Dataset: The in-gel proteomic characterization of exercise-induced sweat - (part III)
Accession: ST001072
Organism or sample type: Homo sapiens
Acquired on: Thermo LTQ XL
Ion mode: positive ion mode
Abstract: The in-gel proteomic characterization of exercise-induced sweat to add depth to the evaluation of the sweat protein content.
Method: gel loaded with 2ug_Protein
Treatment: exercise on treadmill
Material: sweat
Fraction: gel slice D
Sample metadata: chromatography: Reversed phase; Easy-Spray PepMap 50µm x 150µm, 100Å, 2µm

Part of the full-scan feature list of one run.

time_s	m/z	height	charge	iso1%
740	424.896	2.2e5	-	-
740	441.922	7.8e4	-	-
740	555.915	5.9e4	1	9
740	598.868	4.6e4	-	-
748	430.913	1.7e5	-	-
748	690.828	9.1e4	-	-
748	454.900	4.6e4	-	-
755	560.870	2.6e5	-	-
755	832.820	9.0e4	-	-
755	826.802	8.0e4	1	14
755	576.843	6.0e4	-	-
755	554.853	4.3e4	-	-
763	696.845	1.6e5	1	13
763	566.887	8.4e4	-	-
763	968.794	4.8e4	1	22
770	572.864	7.0e4	-	-
770	962.777	5.5e4	1	17
770	708.838	5.4e4	-	-
778	702.862	5.1e4	1	17
996	537.311	1.0e5	-	-
1004	515.329	1.7e5	-	-
1033	516.332	4.1e4	1	18
1156	564.766	9.4e4	-	-
1156	616.801	4.1e4	2	49
1164	708.403	5.3e4	-	-
1263	631.801	5.4e4	-	-
1271	523.284	1.2e5	2	45
1271	758.414	9.4e4	-	-
1271	487.004	5.5e4	-	-
1279	1045.562	1.2e5	1	49
1279	932.478	5.9e4	1	35
1279	1033.515	4.7e4	-	-
1302	443.040	1.5e6	1	12
1302	466.998	5.2e4	-	-
1309	863.091	1.1e5	1	29
1316	572.997	1.2e5	-	-
1324	459.004	1.8e5	-	-
1324	465.022	1.5e5	1	15
1324	858.136	8.1e4	1	38
1324	494.981	4.5e4	-	-
1331	421.058	8.9e5	1	13
1331	445.016	2.0e5	1	12
1331	474.977	1.3e5	1	15
1331	885.074	5.0e4	1	34
1331	383.007	4.9e4	1	11
1331	993.049	4.3e4	1	40
1339	841.109	1.2e5	-	-
1339	473.969	5.2e4	-	-
1339	843.105	4.8e4	1	31
1376	1025.470	5.7e4	1	39
1391	617.964	1.4e5	3	90
1391	747.350	1.0e5	1	31
1391	697.870	4.7e4	-	-
1399	811.335	1.2e5	1	29
1422	842.508	6.2e5	1	44
1422	672.402	5.5e5	1	31
1422	472.287	4.2e5	1	22
1422	421.757	3.0e5	2	37
1422	571.355	2.6e5	1	28
1422	412.752	5.7e4	2	49
1422	832.488	5.2e4	-	-
1422	385.255	4.4e4	1	30
1430	825.347	1.3e5	1	45
1437	428.765	9.3e4	2	36
1445	694.974	5.7e4	3	113
1475	743.440	5.8e5	1	38
1475	435.773	1.9e5	2	45
1498	857.383	6.1e4	-	-
1498	857.132	6.0e4	2	67
1498	870.394	4.3e4	2	93
1513	593.291	2.1e5	3	91
1513	838.383	4.2e4	-	-
1521	679.361	6.3e4	-	-
1537	660.355	2.0e5	1	30
1537	573.054	1.6e5	1	19
1537	595.036	1.4e5	1	18
1537	682.337	4.1e4	1	29
1544	861.391	5.2e4	-	-
1552	689.643	1.4e5	3	113
1552	916.911	5.2e4	2	88
1576	615.308	5.7e4	1	29
1591	590.303	1.4e5	2	58
1599	597.813	1.4e5	-	-
1599	597.562	1.1e5	2	90
1599	856.060	7.4e4	-	-
1599	856.394	4.9e4	-	-
1599	598.314	4.3e4	-	-
1624	541.257	4.7e4	3	88
1639	883.370	5.9e4	2	65
1639	661.342	5.0e4	2	91
1647	674.933	4.7e4	-	-
1647	674.733	4.6e4	-	-
1654	578.292	1.6e5	1	32
1670	530.784	1.0e5	-	-
1678	695.843	1.2e5	2	60
1717	603.949	6.4e4	3	97
1733	610.056	1.0e5	2	41
1733	610.307	9.1e4	-	-
1733	487.258	8.2e4	3	68
1733	730.384	7.7e4	-	-
1733	609.806	7.2e4	1	28
1741	581.317	2.5e5	-	-
1741	670.009	1.0e5	-	-
1741	619.986	9.9e4	3	83
1741	516.301	9.1e4	2	39
1741	819.444	4.9e4	-	-
1741	1031.597	4.2e4	1	45
1749	858.928	7.3e4	-	-
1764	642.574	8.0e4	-	-
1764	642.324	5.8e4	2	96
1764	807.401	4.3e4	2	84
1764	538.603	4.2e4	-	-
1773	671.734	8.1e4	-	-
1773	662.509	7.2e4	-	-
1773	662.309	4.8e4	-	-
1773	623.311	4.3e4	3	122
1781	593.826	1.4e5	2	63
1781	662.709	7.9e4	-	-
1781	662.910	5.6e4	-	-
1788	653.373	6.6e5	2	84
1788	1109.480	2.3e5	3	155
1788	862.501	2.1e5	1	42
1788	1091.608	8.1e4	1	56
1788	1335.602	7.4e4	2	125
1788	682.298	6.4e4	2	82
1788	657.233	6.4e4	1	35
1788	1020.571	6.4e4	1	45
1788	1305.739	4.8e4	-	-
1788	366.139	4.2e4	-	-
1796	670.848	9.0e4	2	52
1796	1055.461	6.9e4	3	114
1796	626.568	5.0e4	-	-
1804	555.247	9.1e4	2	63
1812	571.031	6.7e4	2	40
1844	630.709	2.4e5	-	-
1844	630.910	1.8e5	-	-
1844	631.110	1.3e5	-	-
1844	630.509	1.2e5	-	-
1844	788.135	8.9e4	2	54
1844	788.386	7.1e4	2	50
1852	644.327	9.0e4	2	72
1860	972.434	5.2e4	-	-
1868	561.259	5.8e4	-	-
1868	701.322	4.5e4	2	61
1885	848.411	2.8e5	-	-
1885	848.662	2.5e5	-	-
1885	559.937	1.4e5	3	75
1885	839.403	7.9e4	2	89
1893	906.407	7.8e4	1	25
1893	681.075	4.8e4	-	-
1901	598.617	3.0e5	3	99
1901	897.423	7.1e4	2	81
1901	688.083	5.9e4	2	72
1901	597.813	4.6e4	-	-
1901	691.380	4.4e4	-	-
1901	617.283	4.3e4	-	-
1909	713.679	4.7e5	3	98
1909	718.351	2.0e5	3	97
1917	854.388	4.8e5	2	92
1917	674.078	5.8e4	-	-
1925	913.904	5.1e5	2	89
1925	799.404	2.3e5	1	44
1925	692.323	2.2e5	1	32
1925	806.365	6.4e4	-	-
1933	679.360	1.3e5	1	32
1933	604.977	1.0e5	3	87
1933	748.866	5.1e4	1	38
1933	436.274	4.2e4	-	-
1941	742.340	1.6e6	-	-
1941	554.284	4.4e5	3	78
1941	830.924	3.0e5	2	90
1941	652.342	3.0e5	2	52
1941	1124.499	1.8e5	-	-
1941	753.312	7.8e4	-	-
1941	1303.677	6.7e4	-	-
1941	779.381	6.3e4	1	61
1941	625.327	5.7e4	-	-
1941	739.398	5.1e4	-	-
1941	664.356	4.7e4	-	-
1941	1139.966	4.7e4	-	-
1941	827.399	4.5e4	-	-
1941	487.258	4.4e4	-	-
1949	614.655	1.5e5	-	-
1949	876.424	1.2e5	1	30
1949	941.922	7.2e4	-	-
1949	759.887	6.4e4	2	146
1949	746.879	4.7e4	-	-
1957	741.371	1.8e5	2	77
1957	593.291	8.1e4	3	101
1957	764.677	5.7e4	-	-
1957	958.441	5.3e4	-	-
1957	689.977	4.9e4	-	-
1964	767.371	7.6e4	-	-
1972	837.380	1.5e5	1	64
1980	769.037	1.1e5	3	75
1989	844.663	3.1e5	-	-
1989	844.162	1.6e5	1	66
1989	844.914	1.5e5	-	-
1989	435.773	8.6e4	-	-
1997	656.023	2.0e5	3	101
1997	577.791	9.3e4	-	-
1997	648.546	5.3e4	-	-
2005	729.355	4.7e4	-	-
2005	845.415	4.3e4	-	-
2012	738.039	3.0e6	1	12
2012	738.707	8.8e5	-	-
2012	732.698	1.6e5	-	-
2012	920.482	8.7e4	-	-
2012	792.442	8.3e4	-	-
2019	742.376	1.9e6	-	-
2019	878.435	5.7e5	-	-
2019	779.366	4.6e5	1	33
2019	1031.937	1.9e5	2	113
2019	1120.562	1.6e5	1	62
2019	560.784	1.5e5	2	58
2019	992.522	1.4e5	1	24
2019	551.255	1.2e5	1	43
2019	710.837	1.2e5	2	78
2019	1177.582	9.1e4	1	65
2019	664.339	9.0e4	-	-
2019	390.187	8.9e4	2	25
2019	439.721	7.9e4	-	-
2019	437.213	6.5e4	-	-
2019	589.295	6.4e4	2	75
2019	646.316	6.1e4	-	-
2019	590.303	5.9e4	2	63
2019	774.867	5.8e4	2	137
2019	409.219	5.4e4	-	-
2019	850.440	5.2e4	-	-
2019	666.283	5.1e4	-	-
2019	1420.667	4.4e4	1	64
2019	1033.939	4.2e4	-	-
2019	688.293	4.1e4	-	-
2027	739.377	2.6e5	-	-
2027	747.048	1.4e5	3	147
2027	496.262	8.4e4	-	-
2027	749.368	5.8e4	-	-
2034	897.910	1.6e7	2	92
2034	777.387	1.4e6	1	34
2034	908.899	6.2e5	2	85
2034	890.472	6.1e5	1	46
2034	690.355	4.2e5	1	42
2034	1003.555	3.6e5	-	-
2034	447.255	3.3e5	-	-
2034	905.347	3.0e5	1	32
2034	1018.431	2.4e5	-	-
2034	792.263	2.2e5	-	-
2034	877.354	1.1e5	-	-
2034	892.404	6.1e4	-	-
2034	695.843	6.0e4	-	-
2034	905.906	6.0e4	-	-
2034	648.296	4.9e4	-	-
2034	1229.600	4.5e4	-	-
2034	769.705	4.4e4	3	77
2040	883.369	5.4e4	-	-
2046	788.766	5.4e5	3	115
2046	918.459	1.4e5	2	60
2046	983.537	8.0e4	2	120
2046	796.921	6.0e4	-	-
2046	933.015	5.6e4	2	97
2046	882.992	5.3e4	-	-
2046	625.662	4.5e4	-	-
2054	1108.056	6.4e4	-	-
2062	1107.935	1.0e5	2	81
2062	738.959	4.5e4	3	111
2070	764.040	4.2e5	-	-
2070	764.374	2.0e5	3	77
2070	967.431	4.8e4	-	-
2070	760.380	4.7e4	-	-
2079	583.845	9.5e4	2	68
2079	584.096	8.6e4	-	-
2086	659.310	6.3e4	-	-
2086	659.511	6.1e4	-	-
2086	574.632	5.1e4	3	126
2086	861.444	5.0e4	2	98
2086	730.888	4.6e4	2	84
2095	973.907	1.8e5	2	110
2095	624.994	6.1e4	-	-
2109	918.479	1.8e5	2	81
2109	777.060	7.8e4	-	-
2109	777.730	6.8e4	-	-
2109	797.428	6.2e4	3	104
2116	1019.141	6.6e4	-	-
2116	793.734	5.8e4	-	-
2116	696.345	4.2e4	-	-
2124	970.969	2.6e5	2	92
2124	722.606	1.9e5	-	-
2124	722.857	1.8e5	-	-
2124	578.487	1.6e5	-	-
2132	546.957	4.6e5	3	101
2132	868.428	4.6e5	-	-
2132	578.287	1.3e5	-	-
2132	578.085	1.1e5	-	-
2132	919.986	8.1e4	2	62
2140	978.019	1.4e5	2	103
2140	800.342	8.4e4	3	124
2140	1200.010	6.6e4	2	111
2140	652.682	5.7e4	-	-
2148	661.838	1.2e5	2	49
2148	642.387	9.2e4	-	-
2156	902.390	3.7e5	1	70
2156	555.247	4.5e4	-	-
2165	718.920	9.0e4	-	-
2165	668.336	4.2e4	-	-
2165	666.575	4.1e4	-	-
2182	762.064	1.7e6	1	14
2182	762.732	5.0e5	-	-
2182	605.302	7.4e4	-	-
2182	1108.552	7.2e4	-	-
2197	766.736	1.1e5	-	-
2197	970.806	5.7e4	-	-
2197	640.731	5.6e4	-	-
2197	800.412	4.8e4	-	-
2197	971.139	4.2e4	-	-
2204	998.987	2.6e5	2	121
2204	968.058	1.0e5	-	-
2204	967.857	7.4e4	-	-
2204	991.068	7.2e4	-	-
2204	968.457	5.9e4	-	-
2213	849.157	1.3e5	2	67
2213	961.446	9.8e4	2	98
2213	712.119	9.0e4	-	-
2221	819.904	1.9e5	2	78
2221	820.154	1.3e5	-	-
2221	848.906	6.2e4	2	158
2229	968.257	6.1e4	-	-
2238	656.512	1.4e5	-	-
2238	656.111	1.4e5	-	-
2238	656.312	1.1e5	-	-
2238	778.942	9.7e4	2	72
2246	1086.024	9.5e5	2	115
2246	1095.039	1.2e5	1	32
2246	1097.013	1.2e5	2	84
2246	724.351	9.1e4	3	84
2246	1095.535	7.9e4	-	-
2246	1104.997	7.5e4	2	96
2246	994.072	6.8e4	-	-
2246	1108.006	5.7e4	2	81
2254	961.660	1.8e6	1	8
2254	961.460	1.8e6	1	16
2254	816.747	1.6e6	3	144
2254	961.860	1.4e6	-	-
2254	961.259	1.3e6	1	38
2254	962.060	9.0e5	-	-
2254	961.059	5.2e5	-	-
2254	997.477	2.3e5	2	108
2254	1207.576	1.8e5	1	64
2254	356.217	1.5e5	-	-
2254	455.285	1.4e5	-	-
2254	940.934	1.4e5	2	109
2254	1047.011	1.4e5	2	92
2254	903.183	1.3e5	1	36
2254	1224.616	1.2e5	2	132
2254	597.283	9.5e4	2	41
2254	819.873	9.0e4	-	-
2254	970.860	8.3e4	-	-
2254	876.413	8.2e4	2	62
2254	971.060	6.5e4	-	-
2254	1076.483	6.5e4	1	55
2254	971.260	6.3e4	-	-
2254	1069.500	6.3e4	1	29
2254	965.476	6.2e4	-	-
2254	1103.553	5.7e4	-	-
2254	568.369	5.3e4	-	-
2254	893.417	4.9e4	1	41
2254	1007.459	4.4e4	-	-
2262	744.408	1.3e5	-	-
2262	970.660	9.1e4	-	-
2262	728.395	7.4e4	-	-
2262	744.742	5.0e4	-	-
2269	762.394	6.2e5	3	72
2269	992.456	1.0e5	-	-
2269	704.358	9.3e4	-	-
2269	1143.087	8.4e4	-	-
2277	800.067	9.0e5	3	143
2277	1208.279	2.2e5	-	-
2277	1208.028	1.8e5	1	50
2277	1199.600	1.4e5	2	131
2277	1258.558	1.2e5	1	74
2277	867.418	9.9e4	-	-
2277	1610.704	7.7e4	1	29
2277	996.462	7.4e4	-	-
2277	1193.769	5.7e4	-	-
2277	1210.581	5.0e4	1	77
2277	1014.499	4.5e4	-	-
2284	984.671	1.1e6	1	17
2284	984.871	9.6e5	1	7
2284	984.471	8.4e5	-	-
2284	985.071	7.4e5	-	-
2284	985.272	5.7e5	-	-
2284	1120.994	2.8e5	-	-
2284	984.270	2.7e5	-	-
2284	1104.057	2.6e5	2	82
2284	1157.258	2.1e5	2	93
2284	682.369	2.0e5	3	132
2284	1157.508	1.6e5	1	28
2284	1208.781	1.5e5	-	-
2284	1493.989	1.1e5	1	66
2284	1158.009	1.0e5	-	-
2284	1543.011	8.4e4	1	34
